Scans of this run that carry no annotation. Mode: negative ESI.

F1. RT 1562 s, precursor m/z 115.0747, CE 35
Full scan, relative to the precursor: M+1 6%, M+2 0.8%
Peak m/z:
59.0123, 60.0753, 68.9940, 71.0122, 71.0486, 115.0746
abundance:
3, 3, 11, 54, 9, 100

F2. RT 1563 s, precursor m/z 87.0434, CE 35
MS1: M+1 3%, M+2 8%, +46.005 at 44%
Peak m/z:
56.2530, 63.4449, 87.0434
abundance:
2, 2, 100

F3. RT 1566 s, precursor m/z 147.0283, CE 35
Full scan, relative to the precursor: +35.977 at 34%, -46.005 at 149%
Peak m/z:
146.9240, 146.9860, 147.0274, 147.0658
abundance:
67, 100, 71, 57

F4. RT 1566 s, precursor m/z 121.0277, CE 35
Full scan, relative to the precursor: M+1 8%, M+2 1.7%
Peak m/z:
51.0183, 93.0331, 94.9917, 121.0278
abundance:
4, 14, 11, 100

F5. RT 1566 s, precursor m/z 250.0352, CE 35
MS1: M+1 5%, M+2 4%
Peak m/z:
166.0525
abundance:
100

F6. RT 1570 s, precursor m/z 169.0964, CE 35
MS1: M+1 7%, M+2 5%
Peak m/z:
66.0332, 71.0120, 125.0952, 125.1053, 140.0701, 142.1217, 163.9329, 169.0964
abundance:
3, 8, 7, 2, 2, 3, 2, 100

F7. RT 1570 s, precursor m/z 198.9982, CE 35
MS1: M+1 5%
Peak m/z:
58.9923, 68.9941, 128.9950, 146.9857
abundance:
22, 29, 100, 14

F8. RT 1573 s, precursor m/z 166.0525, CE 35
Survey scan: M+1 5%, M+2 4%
Peak m/z:
68.9941, 79.9556, 80.9634, 166.0524
abundance:
4, 34, 2, 100

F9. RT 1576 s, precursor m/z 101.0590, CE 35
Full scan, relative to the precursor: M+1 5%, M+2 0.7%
Peak m/z:
56.9942, 60.9915, 73.0278, 99.0408, 101.0590
abundance:
80, 49, 3, 5, 100

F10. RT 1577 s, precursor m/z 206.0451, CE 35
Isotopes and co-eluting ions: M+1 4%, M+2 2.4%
Peak m/z:
79.9557, 166.0525
abundance:
5, 100

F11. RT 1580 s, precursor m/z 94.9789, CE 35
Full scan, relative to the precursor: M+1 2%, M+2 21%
Peak m/z:
76.9683, 94.9788
abundance:
100, 81

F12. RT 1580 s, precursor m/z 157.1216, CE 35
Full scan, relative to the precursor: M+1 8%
Peak m/z:
76.0826, 85.0272, 90.9695, 113.0591, 157.1216
abundance:
1, 1, 4, 8, 100

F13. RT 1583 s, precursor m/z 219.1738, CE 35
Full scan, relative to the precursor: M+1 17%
Peak m/z:
219.0928, 219.1131, 219.1739, 219.2105, 219.2443, 219.2673
abundance:
1, 1, 100, 1, 1, 1

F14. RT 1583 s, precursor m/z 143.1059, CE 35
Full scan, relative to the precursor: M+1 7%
Peak m/z:
78.9983, 99.0432, 143.1058
abundance:
2, 7, 100

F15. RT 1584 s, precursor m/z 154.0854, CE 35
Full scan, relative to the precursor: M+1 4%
Peak m/z:
66.0078, 82.0486, 83.9484, 90.8942, 110.0595, 111.0434, 127.0242, 154.0856
abundance:
6, 6, 6, 6, 7, 7, 32, 100

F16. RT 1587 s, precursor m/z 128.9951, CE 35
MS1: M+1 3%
Peak m/z:
58.9923, 68.9941, 85.0276, 104.9925, 111.0436, 128.9950
abundance:
77, 67, 10, 3, 3, 100

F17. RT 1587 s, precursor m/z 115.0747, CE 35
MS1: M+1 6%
Peak m/z:
59.0124, 68.9940, 71.0122, 71.0486, 90.0275, 115.0747
abundance:
4, 8, 69, 10, 3, 100

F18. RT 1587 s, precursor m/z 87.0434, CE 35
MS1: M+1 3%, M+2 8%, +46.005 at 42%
Peak m/z:
78.6231, 87.0434
abundance:
3, 100

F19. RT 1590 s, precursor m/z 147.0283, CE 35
Peak m/z:
81.9410, 97.8816, 140.1538, 147.0274
abundance:
40, 40, 37, 100

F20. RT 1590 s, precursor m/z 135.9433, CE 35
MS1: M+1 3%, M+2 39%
Peak m/z:
109.9403, 135.9432
abundance:
100, 76

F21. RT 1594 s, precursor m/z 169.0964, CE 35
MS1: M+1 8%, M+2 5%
Peak m/z:
66.0334, 71.0121, 82.0277, 87.9072, 125.0952, 142.1226, 169.0964
abundance:
2, 7, 2, 2, 6, 2, 100

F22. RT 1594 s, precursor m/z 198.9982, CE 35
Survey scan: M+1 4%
Peak m/z:
58.9922, 68.9940, 128.9950, 146.9855, 180.9421
abundance:
20, 24, 100, 15, 4

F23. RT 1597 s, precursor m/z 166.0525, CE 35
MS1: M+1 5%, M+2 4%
Peak m/z:
68.9941, 79.9556, 80.9634, 166.0525
abundance:
4, 35, 3, 100

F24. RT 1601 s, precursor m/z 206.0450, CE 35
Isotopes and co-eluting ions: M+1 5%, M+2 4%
Peak m/z:
79.9555, 166.0525
abundance:
6, 100

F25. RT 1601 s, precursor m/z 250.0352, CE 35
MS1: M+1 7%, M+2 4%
Peak m/z:
166.0525
abundance:
100

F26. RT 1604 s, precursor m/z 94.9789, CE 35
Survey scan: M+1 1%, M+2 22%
Peak m/z:
76.9683, 94.9788
abundance:
100, 85

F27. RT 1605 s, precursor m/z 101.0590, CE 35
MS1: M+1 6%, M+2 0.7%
Peak m/z:
56.9942, 60.9915, 61.9866, 73.0277, 99.0408, 101.0590
abundance:
89, 49, 5, 4, 5, 100

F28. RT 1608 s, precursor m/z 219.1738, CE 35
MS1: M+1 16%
Peak m/z:
219.0914, 219.1150, 219.1738, 219.2186, 219.2459, 219.2679
abundance:
1, 1, 100, 1, 1, 1

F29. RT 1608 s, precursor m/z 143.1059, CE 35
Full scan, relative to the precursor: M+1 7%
Peak m/z:
57.9900, 78.9983, 99.0436, 143.1058
abundance:
1, 4, 8, 100

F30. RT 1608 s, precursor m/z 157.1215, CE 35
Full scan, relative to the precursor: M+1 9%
Peak m/z:
61.8944, 90.9694, 95.0072, 113.0592, 157.1215
abundance:
1, 5, 1, 11, 100

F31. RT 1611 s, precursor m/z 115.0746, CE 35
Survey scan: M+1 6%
Peak m/z:
68.9942, 71.0121, 71.0488, 98.0232, 115.0746
abundance:
10, 51, 10, 3, 100

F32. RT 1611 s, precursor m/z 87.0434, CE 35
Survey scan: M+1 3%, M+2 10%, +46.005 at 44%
Peak m/z:
74.0834, 80.3230, 87.0434
abundance:
3, 3, 100

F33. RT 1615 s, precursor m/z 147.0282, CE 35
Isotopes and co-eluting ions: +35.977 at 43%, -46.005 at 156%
Peak m/z:
55.2328, 61.9867, 80.2158, 101.1324, 147.0272
abundance:
34, 46, 40, 38, 100

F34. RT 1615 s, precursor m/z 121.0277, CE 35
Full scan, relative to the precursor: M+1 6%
Peak m/z:
93.0328, 94.9912, 121.0277
abundance:
22, 8, 100

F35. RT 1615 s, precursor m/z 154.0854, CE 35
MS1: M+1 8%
Peak m/z:
57.0752, 64.0430, 80.0548, 110.0601, 127.0246, 154.0856
abundance:
5, 6, 6, 9, 16, 100

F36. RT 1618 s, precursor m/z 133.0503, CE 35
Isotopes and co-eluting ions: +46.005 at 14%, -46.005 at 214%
Peak m/z:
68.9943, 133.0502
abundance:
9, 100

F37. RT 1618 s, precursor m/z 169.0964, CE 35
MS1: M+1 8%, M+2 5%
Peak m/z:
52.0176, 60.0511, 68.0126, 71.0121, 125.0953, 142.1226, 169.0965
abundance:
2, 2, 2, 8, 6, 3, 100

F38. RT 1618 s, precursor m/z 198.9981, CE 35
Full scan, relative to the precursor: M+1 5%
Peak m/z:
58.9922, 68.9940, 128.9951, 146.9854
abundance:
23, 25, 100, 17

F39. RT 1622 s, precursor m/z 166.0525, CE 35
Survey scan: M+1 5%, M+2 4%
Peak m/z:
68.9941, 79.9556, 80.9633, 166.0524
abundance:
5, 35, 3, 100

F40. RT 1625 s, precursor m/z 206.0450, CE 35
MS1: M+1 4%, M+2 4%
Peak m/z:
79.9556, 166.0524
abundance:
6, 100

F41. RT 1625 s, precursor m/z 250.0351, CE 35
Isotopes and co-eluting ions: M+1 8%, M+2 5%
Peak m/z:
166.0525
abundance:
100

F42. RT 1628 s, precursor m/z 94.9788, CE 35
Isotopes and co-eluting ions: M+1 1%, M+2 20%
Peak m/z:
76.9683, 94.9788
abundance:
100, 81

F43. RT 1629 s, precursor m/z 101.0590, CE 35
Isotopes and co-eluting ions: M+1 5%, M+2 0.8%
Peak m/z:
56.9942, 60.9915, 61.9867, 99.0410, 101.0590
abundance:
89, 54, 5, 5, 100

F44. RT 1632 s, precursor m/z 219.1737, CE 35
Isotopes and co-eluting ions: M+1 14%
Peak m/z:
219.0925, 219.1144, 219.1387, 219.1738, 219.2186, 219.2458, 219.2674
abundance:
1, 1, 1, 100, 1, 1, 1

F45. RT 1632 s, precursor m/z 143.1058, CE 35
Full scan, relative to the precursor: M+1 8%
Peak m/z:
50.9444, 68.0556, 78.9983, 83.0486, 90.1151, 99.0432, 99.0794, 143.1058
abundance:
1, 1, 3, 2, 1, 7, 2, 100

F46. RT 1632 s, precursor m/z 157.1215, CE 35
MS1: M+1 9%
Peak m/z:
76.9015, 90.9695, 113.0591, 113.0952, 116.9274, 118.0342, 134.9706, 157.1216
abundance:
2, 6, 11, 3, 2, 2, 2, 100

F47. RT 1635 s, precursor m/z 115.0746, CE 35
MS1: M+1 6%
Peak m/z:
59.0121, 68.9939, 71.0122, 71.0486, 71.0523, 115.0746
abundance:
3, 10, 52, 11, 3, 100

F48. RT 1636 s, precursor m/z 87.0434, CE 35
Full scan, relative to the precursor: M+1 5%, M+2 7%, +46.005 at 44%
Peak m/z:
55.3024, 62.8200, 65.4725, 68.8168, 73.8883, 75.5926, 80.3519, 83.2117, 87.0434
abundance:
3, 3, 3, 3, 3, 3, 3, 3, 100

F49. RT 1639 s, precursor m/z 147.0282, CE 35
Peak m/z:
50.4004, 55.5777, 57.4749, 60.0956, 61.9867, 62.8694, 109.2668, 147.0273
abundance:
39, 42, 36, 38, 73, 43, 45, 100

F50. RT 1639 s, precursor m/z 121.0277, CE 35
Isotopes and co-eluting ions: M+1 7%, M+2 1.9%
Peak m/z:
79.9554, 93.0327, 94.0280, 105.9709, 110.9292, 121.0277
abundance:
7, 21, 6, 6, 5, 100

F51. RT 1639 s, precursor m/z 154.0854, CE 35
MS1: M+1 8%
Peak m/z:
85.0028, 110.0596, 118.9549, 127.0242, 127.0743, 154.0855
abundance:
12, 12, 9, 27, 12, 100

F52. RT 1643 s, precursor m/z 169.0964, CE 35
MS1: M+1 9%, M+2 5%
Peak m/z:
71.0121, 75.0407, 81.9515, 82.0280, 125.0953, 132.9423, 139.1669, 139.1786, 153.0898, 169.0964
abundance:
7, 2, 2, 2, 7, 2, 2, 2, 2, 100

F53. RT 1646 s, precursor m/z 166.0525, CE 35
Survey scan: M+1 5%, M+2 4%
Peak m/z:
68.9941, 79.9556, 80.9634, 166.0524
abundance:
4, 37, 3, 100

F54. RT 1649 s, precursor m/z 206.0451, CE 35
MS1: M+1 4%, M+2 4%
Peak m/z:
79.9556, 166.0526
abundance:
6, 100

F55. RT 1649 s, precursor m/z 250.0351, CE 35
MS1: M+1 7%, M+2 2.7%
Peak m/z:
166.0525
abundance:
100

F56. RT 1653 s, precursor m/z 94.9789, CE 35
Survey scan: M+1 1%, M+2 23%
Peak m/z:
76.9683, 94.9788
abundance:
100, 85

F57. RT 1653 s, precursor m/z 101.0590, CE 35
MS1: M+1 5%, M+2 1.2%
Peak m/z:
56.9942, 60.9915, 61.9867, 99.0409, 101.0590
abundance:
91, 53, 6, 6, 100

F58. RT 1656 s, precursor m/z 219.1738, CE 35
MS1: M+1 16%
Peak m/z:
219.0930, 219.1168, 219.1392, 219.1739, 219.2176, 219.2672
abundance:
1, 1, 1, 100, 1, 1

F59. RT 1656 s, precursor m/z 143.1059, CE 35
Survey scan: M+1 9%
Peak m/z:
78.9983, 99.0434, 143.1059
abundance:
3, 7, 100

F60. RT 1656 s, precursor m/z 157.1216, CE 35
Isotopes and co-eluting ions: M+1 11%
Peak m/z:
64.8993, 74.9924, 90.9695, 113.0591, 157.1217
abundance:
1, 2, 7, 10, 100

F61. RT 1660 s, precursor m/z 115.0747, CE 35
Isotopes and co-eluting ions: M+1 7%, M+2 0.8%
Peak m/z:
59.0121, 68.9941, 71.0121, 71.0484, 115.0746
abundance:
3, 9, 67, 11, 100

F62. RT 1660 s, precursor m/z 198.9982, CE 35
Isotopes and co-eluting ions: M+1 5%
Peak m/z:
58.9923, 68.9941, 128.9950, 146.9855
abundance:
20, 24, 100, 15

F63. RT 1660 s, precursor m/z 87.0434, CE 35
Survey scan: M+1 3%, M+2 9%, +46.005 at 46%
Peak m/z:
51.6170, 53.4110, 53.9880, 87.0434
abundance:
3, 3, 3, 100

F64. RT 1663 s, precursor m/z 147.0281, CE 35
Peak m/z:
60.0111, 62.0097, 147.0277
abundance:
32, 31, 100

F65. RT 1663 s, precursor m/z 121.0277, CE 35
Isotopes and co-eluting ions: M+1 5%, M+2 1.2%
Peak m/z:
62.0383, 74.0832, 77.8847, 93.0328, 94.9909, 121.0276
abundance:
5, 5, 5, 23, 8, 100

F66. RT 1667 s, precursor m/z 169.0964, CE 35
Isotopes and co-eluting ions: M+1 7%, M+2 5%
Peak m/z:
60.0075, 68.0124, 71.0121, 81.9512, 125.0954, 126.0909, 140.0695, 142.1214, 169.0965
abundance:
2, 2, 7, 2, 5, 2, 4, 3, 100

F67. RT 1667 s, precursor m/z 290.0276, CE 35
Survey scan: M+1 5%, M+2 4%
Peak m/z:
70.1031, 117.9765, 139.9798, 163.9736, 166.0526, 201.8044
abundance:
5, 6, 7, 5, 100, 6

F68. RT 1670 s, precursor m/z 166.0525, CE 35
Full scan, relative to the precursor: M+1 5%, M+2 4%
Peak m/z:
68.9941, 79.9556, 80.9635, 166.0525
abundance:
5, 36, 3, 100

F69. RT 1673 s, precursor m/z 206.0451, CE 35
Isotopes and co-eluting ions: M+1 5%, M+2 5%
Peak m/z:
79.9555, 166.0524
abundance:
7, 100

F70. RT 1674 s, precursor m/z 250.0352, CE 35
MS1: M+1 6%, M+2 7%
Peak m/z:
166.0525
abundance:
100

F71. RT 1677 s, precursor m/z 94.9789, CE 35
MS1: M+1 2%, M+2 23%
Peak m/z:
76.9683, 94.9788
abundance:
100, 79

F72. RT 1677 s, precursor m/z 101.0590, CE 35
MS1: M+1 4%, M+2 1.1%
Peak m/z:
56.9942, 60.9915, 61.9866, 99.0409, 101.0590
abundance:
99, 56, 4, 5, 100

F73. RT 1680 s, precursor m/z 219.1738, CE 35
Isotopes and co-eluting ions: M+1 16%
Peak m/z:
219.0748, 219.0961, 219.1153, 219.1304, 219.1739, 219.2623
abundance:
1, 1, 1, 1, 100, 1

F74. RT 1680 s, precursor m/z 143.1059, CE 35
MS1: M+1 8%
Peak m/z:
52.0329, 56.0121, 78.9982, 99.0433, 100.0745, 108.8585, 123.0991, 127.1145, 143.1058
abundance:
1, 1, 3, 6, 1, 1, 1, 2, 100

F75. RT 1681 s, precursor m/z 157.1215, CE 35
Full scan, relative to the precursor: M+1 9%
Peak m/z:
90.9696, 113.0593, 147.1448, 157.1216
abundance:
9, 10, 2, 100

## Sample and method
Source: Mus musculus
Acquired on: Thermo Q Exactive Orbitrap
Preparation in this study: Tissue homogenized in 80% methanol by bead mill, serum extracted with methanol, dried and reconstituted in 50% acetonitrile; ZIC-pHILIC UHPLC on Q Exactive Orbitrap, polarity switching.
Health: normal pregnancy (euglycemic)
Time: embryonic day 12
Genotype: wild type dam
Material: fetal brain
Treatment: 13C-glucose infusion of dam for 3 hours
Data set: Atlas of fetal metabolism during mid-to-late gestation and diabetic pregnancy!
